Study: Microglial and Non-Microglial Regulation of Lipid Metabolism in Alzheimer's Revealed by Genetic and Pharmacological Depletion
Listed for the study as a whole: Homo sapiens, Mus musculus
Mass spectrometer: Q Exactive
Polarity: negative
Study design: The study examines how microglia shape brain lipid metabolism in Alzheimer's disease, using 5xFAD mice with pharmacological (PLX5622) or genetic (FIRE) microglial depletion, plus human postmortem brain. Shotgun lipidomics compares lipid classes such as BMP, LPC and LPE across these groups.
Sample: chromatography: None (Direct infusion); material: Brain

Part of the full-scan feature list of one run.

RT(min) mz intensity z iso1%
0.03 834.525 9.4e6 1 54
0.03 678.431 5.9e6 1 39
0.03 686.473 4.5e6 1 40
0.03 834.619 3.6e6 1 50
0.03 778.510 3.4e6 1 43
0.03 844.639 2.7e6 1 53
0.03 722.450 2.3e6 - -
0.03 788.540 2.2e6 1 46
0.03 774.540 2.2e6 - -
0.03 746.509 1.5e6 1 68
0.03 797.544 1.3e6 1 25
0.03 816.527 1.2e6 1 49
0.03 611.093 1.2e6 1 27
0.03 588.473 7.8e5 - -
0.03 786.522 7.5e5 3 87
0.03 820.559 7.2e5 1 53
0.03 810.519 7.1e5 1 49
0.03 700.525 6.7e5 1 46
0.03 852.501 6.4e5 1 50
0.03 797.562 6.4e5 - -
0.03 806.542 6.4e5 1 49
0.03 744.624 5.5e5 1 44
0.03 857.514 5.2e5 1 44
0.03 847.658 5.0e5 - -
0.03 700.597 4.7e5 1 67
0.03 716.520 4.2e5 1 49
0.03 728.628 4.2e5 - -
0.03 806.587 4.0e5 1 44
0.03 818.624 4.0e5 1 73
0.03 862.606 3.9e5 1 51
0.03 762.562 3.7e5 1 47
0.03 788.519 3.7e5 1 69
0.03 824.494 3.6e5 1 61
0.03 713.618 3.6e5 - -
0.03 718.609 3.5e5 1 52
0.03 738.504 3.4e5 1 44
0.03 784.501 3.4e5 - -
0.03 816.572 3.4e5 1 43
0.03 842.929 3.1e5 - -
0.03 746.640 3.1e5 - -
0.03 730.646 3.1e5 - -
0.03 760.510 3.1e5 1 58
0.03 749.529 3.0e5 - -
0.03 736.390 2.9e5 1 37
0.03 676.946 2.8e5 - -
0.03 757.663 2.8e5 - -
0.03 787.523 2.8e5 - -
0.03 755.665 2.8e5 - -
0.03 766.392 2.7e5 - -
0.03 720.856 2.7e5 - -
0.03 699.603 2.7e5 - -
0.03 686.854 2.6e5 - -
0.03 745.555 2.5e5 - -
0.03 715.617 2.5e5 - -
0.03 730.609 2.5e5 1 48
0.03 882.527 2.4e5 - -
0.03 758.677 2.4e5 1 65
0.03 772.655 2.4e5 1 52
0.03 893.486 2.4e5 1 65
0.03 821.541 2.4e5 1 53
0.03 784.691 2.3e5 1 75
0.03 779.575 2.3e5 - -
0.03 710.948 2.2e5 - -
0.03 760.655 2.1e5 - -
0.03 800.929 2.1e5 - -
0.03 793.595 2.1e5 - -
0.03 714.613 2.1e5 - -
0.03 758.641 2.0e5 - -
0.03 740.666 2.0e5 - -
0.03 776.939 2.0e5 - -
0.03 584.948 1.9e5 - -
0.03 752.846 1.8e5 - -
0.03 703.617 1.8e5 - -
0.03 732.624 1.8e5 - -
0.03 892.577 1.7e5 1 66
0.03 860.590 1.7e5 - -
0.03 888.501 1.7e5 - -
0.03 714.649 1.7e5 - -
0.03 863.561 1.6e5 - -
0.03 770.424 1.4e5 - -
0.03 770.675 1.4e5 - -
0.03 742.681 1.4e5 - -
0.03 738.553 1.4e5 - -
0.03 842.623 1.4e5 - -
0.03 755.575 1.4e5 - -
0.03 812.722 1.3e5 1 78
0.03 752.551 1.2e5 - -
0.03 771.678 1.2e5 - -
0.03 839.635 1.2e5 - -
0.03 782.564 1.0e5 - -
0.04 720.515 3.5e6 1 44
0.04 693.467 1.9e6 1 38
0.04 840.527 9.7e5 1 55
0.04 849.637 5.9e5 - -
0.04 868.558 5.5e5 1 56
0.04 778.556 4.7e5 1 53
0.04 742.536 4.6e5 1 39
0.04 826.487 4.3e5 1 51
0.04 729.631 4.0e5 - -
0.04 808.500 3.7e5 1 56
0.04 741.650 3.4e5 1 49
0.04 862.632 3.3e5 - -
0.04 773.528 3.2e5 - -
0.04 681.471 2.8e5 - -
0.04 856.534 2.5e5 1 52
0.04 837.637 2.5e5 - -
0.04 763.548 2.2e5 1 59
0.04 908.919 2.1e5 - -
0.04 832.639 2.1e5 1 50
0.04 866.542 2.0e5 1 68
0.04 902.598 1.8e5 - -
0.04 904.926 1.7e5 - -
0.04 769.680 1.7e5 - -
0.04 786.708 1.7e5 - -
0.04 858.618 1.7e5 - -
0.04 784.440 1.6e5 - -
0.04 941.916 1.5e5 - -
0.04 846.498 1.4e5 - -
0.04 991.912 1.4e5 - -
0.04 744.662 1.3e5 - -
0.04 836.469 1.3e5 - -
0.04 780.469 1.2e5 - -
0.04 909.545 1.2e5 - -
0.04 876.665 1.2e5 - -
0.04 737.532 1.1e5 - -
0.04 820.462 1.1e5 - -
0.04 878.517 9.8e4 - -
0.04 800.686 9.6e4 - -
0.05 794.543 9.0e6 1 48
0.05 768.527 6.4e6 1 46
0.05 708.434 4.8e6 1 41
0.05 765.564 2.5e6 1 48
0.05 822.574 2.5e6 1 48
0.05 844.558 1.2e6 1 52
0.05 726.540 6.6e5 1 50
0.05 838.555 6.5e5 1 56
0.05 728.556 6.5e5 1 50
0.05 847.640 5.5e5 - -
0.05 837.619 5.3e5 - -
0.05 744.431 4.2e5 1 44
0.05 716.593 4.0e5 1 44
0.05 830.518 3.6e5 1 43
0.05 756.659 3.3e5 - -
0.05 727.634 3.2e5 - -
0.05 832.603 3.0e5 1 64
0.05 684.603 2.7e5 - -
0.05 671.572 2.7e5 - -
0.05 777.561 2.7e5 - -
0.05 685.587 2.6e5 - -
0.05 660.951 2.5e5 - -
0.05 925.921 2.4e5 - -
0.05 712.634 2.4e5 - -
0.05 526.955 2.3e5 - -
0.05 958.915 2.2e5 - -
0.05 776.545 2.0e5 - -
0.05 880.532 2.0e5 1 43
0.05 892.613 2.0e5 - -
0.05 767.516 1.9e5 - -
0.05 704.593 1.8e5 - -
0.05 975.917 1.8e5 - -
0.05 851.635 1.8e5 - -
0.05 866.652 1.8e5 - -
0.05 918.830 1.7e5 - -
0.05 932.491 1.6e5 - -
0.05 509.953 1.6e5 - -
0.05 716.630 1.6e5 - -
0.05 992.916 1.4e5 - -
0.05 876.619 1.3e5 - -
0.05 813.517 1.3e5 - -
0.05 850.489 1.3e5 - -
0.05 850.605 1.2e5 - -
0.05 629.544 1.1e5 - -
0.05 887.843 1.1e5 - -
0.05 796.727 1.1e5 - -
0.05 793.435 1.0e5 - -
0.06 500.960 1.6e6 - -
0.06 852.838 5.0e5 - -
0.06 576.952 3.4e5 - -
0.06 702.614 2.9e5 - -
0.06 626.949 2.8e5 - -
0.06 726.942 2.1e5 - -
0.06 820.849 1.9e5 - -
0.06 760.945 1.7e5 - -
0.06 865.499 1.5e5 - -
0.06 810.941 1.3e5 - -
0.06 804.468 1.2e5 - -
0.06 959.418 1.1e5 - -
0.06 788.687 1.1e5 - -
0.06 921.612 9.6e4 - -
0.07 826.936 1.8e5 - -
0.07 823.523 1.6e5 - -
0.07 731.648 1.5e5 - -
0.07 747.643 1.5e5 - -
0.08 793.555 8.7e4 - -
0.09 738.387 1.1e5 - -
0.09 823.559 1.0e5 - -
0.10 748.524 3.3e5 - -
0.10 813.538 1.1e5 - -
0.10 887.607 9.7e4 - -
0.10 918.592 9.0e4 - -
